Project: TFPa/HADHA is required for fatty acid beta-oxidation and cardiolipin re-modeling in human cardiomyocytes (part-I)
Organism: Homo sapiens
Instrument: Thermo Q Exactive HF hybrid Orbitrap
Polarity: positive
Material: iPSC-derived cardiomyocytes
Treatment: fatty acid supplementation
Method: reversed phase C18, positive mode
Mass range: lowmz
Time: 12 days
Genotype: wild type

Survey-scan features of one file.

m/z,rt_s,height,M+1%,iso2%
214.1053,720,4.2e5,-,-
214.0349,720,2.0e5,-,-
214.1460,720,2.1e5,-,-
1040.9566,720,3.1e5,85,-
751.5611,720,1.8e5,-,-
214.1476,721,2.4e5,-,-
210.3132,721,1.9e5,-,-
130.1533,721,2.5e5,-,-
836.8430,722,1.9e6,62,15
906.9210,722,2.8e5,32,-
842.8000,722,1.9e5,-,-
920.8990,722,5.6e5,61,-
946.9163,722,3.7e5,70,-
841.7980,722,2.0e5,-,-
894.8849,723,3.4e5,63,-
925.8543,723,2.0e5,-,-
198.8624,723,2.0e5,-,-
1195.1218,723,2.4e5,111,-
1118.9835,723,1.8e5,-,-
1137.0307,724,2.1e5,-,-
1016.9575,725,6.8e5,65,-
1066.9534,725,5.6e5,61,-
269.2263,725,3.3e5,-,-
130.1531,725,3.2e5,-,-
1042.9729,725,3.1e5,74,-
1092.9727,725,2.8e5,109,-
450.3580,725,2.7e5,-,-
850.8593,725,1.3e6,64,22
369.3515,725,9.7e5,28,-
990.9424,725,6.1e5,95,38
964.9253,725,4.1e5,71,-
135.0838,726,6.8e5,-,-
160.0228,726,5.3e5,-,-
214.0736,726,4.8e5,-,-
214.0706,726,2.7e5,-,-
884.8216,726,2.0e5,-,-
213.1612,727,2.4e5,-,-
465.3770,727,2.3e5,-,-
254.8238,727,3.2e5,-,-
213.2313,727,2.7e5,-,-
